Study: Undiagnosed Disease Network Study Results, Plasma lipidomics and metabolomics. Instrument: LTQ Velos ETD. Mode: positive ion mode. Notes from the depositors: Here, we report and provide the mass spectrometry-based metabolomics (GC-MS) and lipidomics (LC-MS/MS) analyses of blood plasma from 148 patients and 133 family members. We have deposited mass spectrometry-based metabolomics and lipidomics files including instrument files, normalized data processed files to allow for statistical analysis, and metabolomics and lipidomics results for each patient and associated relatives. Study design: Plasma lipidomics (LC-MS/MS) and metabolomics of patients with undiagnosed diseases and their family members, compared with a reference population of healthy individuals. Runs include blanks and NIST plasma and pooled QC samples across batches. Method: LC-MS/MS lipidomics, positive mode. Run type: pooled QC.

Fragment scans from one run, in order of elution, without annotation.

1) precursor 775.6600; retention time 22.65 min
184.0319 100
185.0152 18
756.6508 16
757.7451 6

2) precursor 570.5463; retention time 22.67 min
121.0472 5
123.1060 6
135.0492 11
137.1274 6
149.1650 7
151.1627 5
225.2157 52
254.2921 27
271.3353 12
272.2978 100
299.2656 41
328.3596 14
496.5587 9
553.4719 6

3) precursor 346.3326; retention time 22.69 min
81.0661 10
95.0648 12
96.0522 6
98.1251 5
107.0249 6
121.1280 22
135.0515 23
136.0849 4
149.1163 13
253.2764 10
254.3095 61
271.2758 9
272.2641 100
328.3749 7

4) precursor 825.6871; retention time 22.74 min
184.0626 100
765.5916 11
766.6809 25
807.7816 24

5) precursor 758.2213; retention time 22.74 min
147.0659 16
149.0451 69
167.0556 9
184.0737 53
207.0326 9
221.0848 51
225.0434 32
239.0953 19
266.9993 7
281.0515 100
285.0100 16
299.0622 78
326.9662 13
341.0184 73
344.9770 20
355.0707 45
359.0290 60
400.9853 5
415.0374 56
429.0894 15
475.0044 7

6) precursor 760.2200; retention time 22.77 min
149.0450 45
184.0734 100
221.0845 30
225.0430 16
239.0952 12
281.0512 48
282.0517 18
283.0485 25
299.0619 37
300.0615 14
301.0591 18
341.0177 26
342.0179 13
343.0157 22
355.0704 16
357.0685 13
359.0287 24
360.0293 12
361.0267 17
415.0366 18
416.0376 11
417.0349 21

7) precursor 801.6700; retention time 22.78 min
184.0708 100
185.0015 16
782.7042 17
783.6821 7

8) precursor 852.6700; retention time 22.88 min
124.9999 4
184.0735 100
185.0770 20
186.0777 6

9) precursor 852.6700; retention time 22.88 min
184.0726 100
185.0623 20
186.0566 5
792.6621 17
793.6582 23
809.6673 4

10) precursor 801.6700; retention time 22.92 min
184.0442 100
185.0162 12
782.6843 12
783.6855 7

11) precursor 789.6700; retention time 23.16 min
184.0900 100
185.0456 16
770.7591 17
771.7482 7

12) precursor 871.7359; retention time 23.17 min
471.3380 8
524.4835 10
528.7137 9
573.4966 7
589.4664 6
598.6442 8
686.6746 11
688.5256 62
700.1841 7
709.5767 6
752.7160 8
795.5485 8
809.7852 6
811.8821 31
812.6993 100
813.6402 74
825.6732 6
826.8026 6
839.8569 12
853.7529 55
854.7031 13
869.2930 6

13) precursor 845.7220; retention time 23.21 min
184.0181 92
307.3634 11
465.3257 13
501.3024 9
571.4576 11
589.7345 15
607.4125 17
637.3678 13
662.6417 12
683.8123 14
786.6658 19
787.6905 12
788.5104 19
789.4473 58
799.7004 9
813.8152 8
816.0684 32
816.8594 45
826.8923 23
827.7615 100
828.5775 13
836.8436 11

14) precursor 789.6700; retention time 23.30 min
184.0650 100
185.0664 20
770.7657 15
771.7924 9

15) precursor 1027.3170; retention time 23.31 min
163.0607 4
223.0639 5
237.0793 100
238.0797 24
239.0761 16
311.0990 5

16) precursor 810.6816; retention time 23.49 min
146.9819 20
184.0733 100
262.2530 4
264.2686 13
626.5839 65
627.5884 63
750.5771 22
751.5807 19

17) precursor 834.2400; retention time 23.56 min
149.0450 26
184.0734 64
221.0844 42
222.0856 10
225.0428 11
239.0947 13
281.0508 33
282.0511 12
283.0490 14
299.0620 28
300.0615 11
301.0593 10
341.0170 13
355.0702 100
356.0713 43
357.0680 62
359.0292 14
361.0274 11
415.0375 15
416.0372 11
417.0353 18
431.0891 9

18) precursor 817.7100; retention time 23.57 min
184.0364 100
185.0483 28
186.0623 9
799.8651 16

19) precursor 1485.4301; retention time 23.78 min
488.5028 48
658.5219 17
675.5023 21
683.7576 19
765.0059 32
1015.2026 13
1022.8058 24
1081.8627 16
1099.4517 23
1102.6029 44
1357.7462 16
1385.2103 35
1389.2095 9
1395.5482 17
1423.8899 46
1441.3467 10
1450.2574 100
1467.2900 71

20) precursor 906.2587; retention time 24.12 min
147.0658 9
149.0450 45
167.0556 6
184.0736 100
185.0771 12
207.0326 10
221.0846 66
225.0433 36
239.0951 23
266.9995 12
281.0513 47
285.0099 30
299.0621 38
326.9661 6
341.0181 74
344.9773 8
355.0705 90
359.0288 63
400.9851 19
415.0372 18
418.9961 5
429.0890 27

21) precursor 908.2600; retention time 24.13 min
149.0449 68
184.0735 43
221.0846 92
222.0850 21
223.0808 19
225.0432 51
239.0951 28
281.0512 52
282.0516 18
285.0097 32
299.0620 48
341.0180 77
342.0182 36
343.0162 38
355.0704 100
356.0707 53
357.0683 54
359.0288 69
360.0291 32
361.0266 30
429.0892 28
431.0882 22

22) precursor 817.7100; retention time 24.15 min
184.0951 100
185.0691 26
186.0862 9
799.8944 26

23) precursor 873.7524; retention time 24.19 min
184.0938 10
599.5284 9
614.4563 7
615.5725 7
631.8324 5
635.5397 14
685.9413 5
689.4647 5
690.4192 16
726.2247 7
796.7285 5
813.5035 8
814.7372 22
815.7601 23
837.9134 20
838.8508 15
844.1046 6
853.8706 5
855.0727 23
855.8381 54
856.7403 33
873.7476 100

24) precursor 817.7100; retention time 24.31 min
184.0788 100
185.0760 27
186.0805 10
799.8176 28

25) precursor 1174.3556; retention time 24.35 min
223.0635 7
237.0793 100
238.0793 20
290.2734 6
297.2736 5
302.3326 5
393.9703 5
569.3472 7
727.1794 5
821.8324 6
953.5586 6
1034.7701 5
1051.7310 5

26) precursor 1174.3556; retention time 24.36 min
829.3704 4
903.2701 13
1124.5409 27
1125.3716 100

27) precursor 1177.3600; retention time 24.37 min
906.2969 6
1127.5978 27
1128.3822 100

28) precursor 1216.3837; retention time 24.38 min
693.7399 17
837.7551 34
851.8873 34
854.5234 29
943.0441 18
960.7946 30
1004.6850 31
1034.2751 16
1061.1194 19
1067.9757 27
1071.9546 16
1097.8453 17
1114.4095 17
1131.7725 18
1148.4542 28
1156.8143 32
1157.8257 17
1158.8923 20
1164.0197 31
1167.7870 18
1181.2494 18
1199.2885 100

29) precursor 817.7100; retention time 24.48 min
184.0563 100
799.8274 12

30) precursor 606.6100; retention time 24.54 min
224.2373 4
236.2375 33
237.2408 26
250.2533 4
252.2691 12
253.2723 11
254.2484 7
255.2515 6
264.2687 99
265.2719 100
266.2849 21
282.2793 22
283.2827 23
284.2957 5
340.3576 11
587.5963 9
588.6073 22
606.6143 9

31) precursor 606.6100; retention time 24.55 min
236.2697 12
237.2662 9
265.2960 38
266.2680 11
282.2889 5
283.2837 4
575.7001 15
587.6427 100
588.6036 50

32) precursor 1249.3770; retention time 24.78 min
149.0448 5
163.0609 4
207.0692 5
223.0641 8
237.0792 100
238.0802 22
239.0759 10
311.0985 5

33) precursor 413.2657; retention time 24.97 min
170.9636 5
189.1155 4
301.1309 100
313.1206 21
353.2010 5
395.2401 14

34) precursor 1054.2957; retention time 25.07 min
147.0658 15
149.0448 78
207.0323 14
221.0844 99
222.0846 22
225.0431 53
239.0950 29
266.9993 15
281.0511 86
282.0515 27
285.0096 38
299.0619 63
300.0629 24
341.0179 56
342.0188 23
355.0703 100
356.0706 49
359.0286 51
360.0282 19
400.9861 15
415.0379 31
416.0377 20

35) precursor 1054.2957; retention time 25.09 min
147.0657 15
149.0449 58
167.0552 9
207.0324 14
221.0844 89
225.0430 47
239.0949 30
266.9990 15
281.0511 74
285.0096 35
295.1033 6
299.0619 64
326.9655 9
341.0179 57
344.9770 16
355.0701 100
359.0284 48
400.9850 18
415.0367 32
418.9963 6
429.0882 13
475.0030 5

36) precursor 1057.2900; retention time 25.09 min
149.0449 100
221.0845 100
222.0845 37
225.0433 49
239.0955 34
281.0515 77
282.0514 33
283.0482 24
285.0099 36
299.0616 65
300.0632 33
301.0589 26
341.0177 48
342.0183 34
343.0168 31
355.0705 83
356.0702 70
357.0675 49
358.0700 22
359.0286 38
360.0282 29
361.0257 26

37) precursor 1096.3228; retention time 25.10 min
677.4398 15
813.9945 10
814.7906 11
815.8006 18
881.8842 9
910.8420 8
937.0685 10
981.5264 13
992.9454 9
996.8370 9
1023.8877 10
1037.4226 44
1038.2109 17
1039.1189 21
1040.0874 13
1055.0482 10
1061.1232 11
1062.0249 9
1075.1742 8
1077.2424 17
1078.9480 100
1080.0013 50

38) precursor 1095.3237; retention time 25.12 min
336.1215 18
786.6530 29
787.7775 17
813.7653 37
814.8264 46
981.9164 12
994.0114 15
1008.1118 18
1011.2680 18
1022.1855 18
1036.0115 34
1036.9708 18
1037.9131 26
1051.9432 22
1060.0199 15
1061.0353 14
1061.8136 15
1063.9841 17
1077.1619 22
1078.0186 100
1079.0343 78
1079.9297 18

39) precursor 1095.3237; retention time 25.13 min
402.2752 22
703.7051 11
731.7169 10
761.4625 8
778.6241 9
785.6766 36
812.9801 11
813.6832 52
814.6565 14
1004.0660 10
1008.0885 11
1009.9556 8
1010.7682 18
1034.0927 16
1035.7523 22
1037.1165 13
1037.9442 10
1059.9272 10
1074.8673 15
1075.9862 37
1077.4230 100
1078.4080 32

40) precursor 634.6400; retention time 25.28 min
252.2690 12
253.2724 12
264.2688 90
265.2719 100
266.2815 25
282.2795 23
283.2827 25
284.2872 5
368.3891 12
369.3925 4
615.6274 5
616.6388 20
634.6448 5

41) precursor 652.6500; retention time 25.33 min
133.0864 13
264.2673 8
265.2709 11
266.2852 8
280.2987 7
282.2795 8
283.2635 15
284.2959 8
297.2785 97
298.3092 14
300.2876 7
311.2942 100
316.3215 5
354.3678 7
387.2899 4
422.4569 4
511.0617 5
577.8315 4
598.1645 4
616.6374 6
634.6496 69

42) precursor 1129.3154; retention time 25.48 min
147.0656 21
149.0449 86
207.0322 19
221.0845 100
222.0844 23
225.0430 81
239.0949 40
281.0511 79
282.0519 24
285.0096 47
299.0616 65
300.0627 21
341.0178 65
342.0181 26
343.0173 20
344.9763 19
355.0702 80
356.0710 33
357.0682 27
359.0289 56
360.0294 21
415.0370 23

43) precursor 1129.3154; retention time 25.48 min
147.0658 18
149.0448 89
207.0323 21
221.0843 100
222.0849 23
225.0429 69
239.0949 38
266.9988 18
281.0510 77
282.0515 22
285.0096 46
299.0619 63
300.0621 22
341.0176 77
342.0175 31
344.9763 18
355.0701 96
356.0707 43
359.0284 63
360.0287 27
400.9852 17
415.0366 22

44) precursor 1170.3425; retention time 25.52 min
507.2698 15
623.3616 14
699.2073 13
880.9195 15
913.8679 18
915.5389 12
919.7889 25
967.0881 12
1017.5984 14
1026.2251 12
1053.6249 20
1083.4351 21
1086.7297 19
1109.2853 14
1111.1221 33
1112.0891 16
1120.0806 22
1135.2515 27
1137.2317 18
1153.1052 70
1154.1578 100
1154.8243 28

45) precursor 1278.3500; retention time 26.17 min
266.9958 15
281.0859 41
282.0251 19
283.1629 10
324.9738 10
327.0789 13
341.0772 46
342.0743 12
343.1266 19
355.0552 99
356.1460 56
357.1009 27
358.8863 14
416.0197 9
429.0769 100
430.1538 54
431.1886 41
503.1485 41
504.1028 40
505.2257 28
1260.4025 17
1261.3237 22

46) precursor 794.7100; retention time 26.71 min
493.4725 12
494.5046 29
495.5143 61
496.5052 100
497.4973 82
519.5126 26
520.4846 57
521.4814 66
522.5050 23
523.5114 23
547.5753 18
548.5114 41
549.5197 46
550.5858 12
551.5188 11
575.5958 14
576.5654 43
577.5677 59
578.5616 10
579.6326 15
776.8884 9
777.7903 27

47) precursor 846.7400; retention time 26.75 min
546.5753 5
547.5522 16
548.5604 34
549.5488 33
573.6009 5
574.5884 16
575.5481 18
599.5784 5
600.5940 19
601.5769 28
811.8154 8
829.0894 17
829.8383 100

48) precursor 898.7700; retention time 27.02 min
597.5411 7
598.5323 15
599.5436 18
600.5908 19
601.5757 22
602.5947 22
603.5656 17
863.8149 8
880.8414 44
881.8273 100

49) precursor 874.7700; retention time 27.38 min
574.5384 10
575.5757 18
576.5433 30
577.5434 29
578.5765 10
579.5668 9
599.6201 10
600.5599 27
601.5406 30
602.5273 6
603.5217 6
839.8811 9
857.0108 23
857.8389 100

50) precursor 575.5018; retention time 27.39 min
133.0437 9
135.0639 13
137.0899 10
149.1159 16
161.1228 12
163.1372 15
175.1829 12
177.1259 10
221.1655 9
237.2256 14
239.2430 43
245.2168 27
263.2421 74
265.3219 11
301.3160 11
313.2734 61
318.3229 18
319.2321 100
339.2912 30
501.5232 20
519.4919 9
575.5101 65

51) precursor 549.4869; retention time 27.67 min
123.0697 14
125.1265 3
135.0986 19
137.0951 13
139.0657 4
149.1165 12
151.1281 7
165.1862 5
177.2226 3
211.1579 28
219.2500 17
237.1994 67
239.1724 43
247.2703 13
265.2373 57
285.2167 11
293.2741 10
313.2931 18
321.2913 8
475.4464 14
493.5504 3
549.4800 100

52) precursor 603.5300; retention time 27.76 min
135.1513 15
149.1539 15
163.1943 12
245.2626 13
246.2849 12
247.2611 25
263.2666 31
264.2668 27
265.2685 100
266.2608 29
319.2780 39
320.2950 41
321.2730 23
322.3198 9
339.3192 29
340.3350 19
510.5251 16
528.5416 42
529.5258 18
546.5459 45
547.5157 12
584.5406 12

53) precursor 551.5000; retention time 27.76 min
123.0966 13
125.0976 5
137.0846 13
151.1375 7
165.1832 5
211.1923 6
237.2376 9
239.2143 100
240.1833 6
265.2337 6
266.2363 6
314.3434 6

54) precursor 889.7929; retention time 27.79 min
294.2970 5
567.6467 7
579.5726 5
581.4781 5
589.6983 17
590.5886 23
591.5622 12
592.5745 9
593.7615 7
601.5496 9
602.5377 6
603.4887 5
604.5023 5
605.6887 6
607.6420 7
609.6872 5
633.6836 7
646.6736 7
871.7826 6
872.8113 14
880.5453 7
889.7988 100

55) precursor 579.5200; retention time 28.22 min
121.1491 6
135.1469 16
136.1476 7
137.1487 10
149.1942 11
150.1753 5
151.1825 9
163.1990 7
166.1798 4
221.2507 6
222.2431 5
240.2895 40
247.2909 25
248.2823 22
265.2973 100
266.2996 91
267.2816 10
313.3248 14
314.3157 17
321.3061 13
322.3447 19
504.5595 16

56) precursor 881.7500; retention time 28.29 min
95.0852 1
109.1012 1
239.2370 1
265.2524 2
575.5048 2
577.5192 14
579.5341 2
597.4850 2
599.5011 14
601.5162 1
603.5350 9
625.5168 12
881.7564 100

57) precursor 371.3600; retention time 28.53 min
135.1680 25
147.1107 32
148.1164 24
149.1382 26
161.1188 30
162.1467 28
175.1716 24
189.1550 26
190.1595 32
203.2036 27
204.1823 34
216.1924 41
230.1699 30
234.2418 32
243.2111 41
244.2139 100
257.2599 24
258.2074 59
259.2437 31
260.2397 61
274.2805 41
288.2742 47

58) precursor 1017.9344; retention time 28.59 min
369.3694 100
493.4938 9
565.5678 8
647.6491 27
649.6519 60
729.7170 4

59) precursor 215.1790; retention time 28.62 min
81.1104 12
105.1104 36
107.0267 35
119.1089 62
121.1354 55
131.1497 11
133.1118 79
135.1043 20
145.0915 67
147.1906 25
149.1485 4
159.1382 100
173.1771 28
187.2185 96

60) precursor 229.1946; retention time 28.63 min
91.1277 8
95.1036 20
105.1266 11
107.1372 19
109.1083 13
121.0767 55
131.1532 5
133.1385 100
135.1664 50
145.1911 34
149.1742 26
159.2077 77
161.1834 11
187.2198 81
201.2126 88
211.2556 10
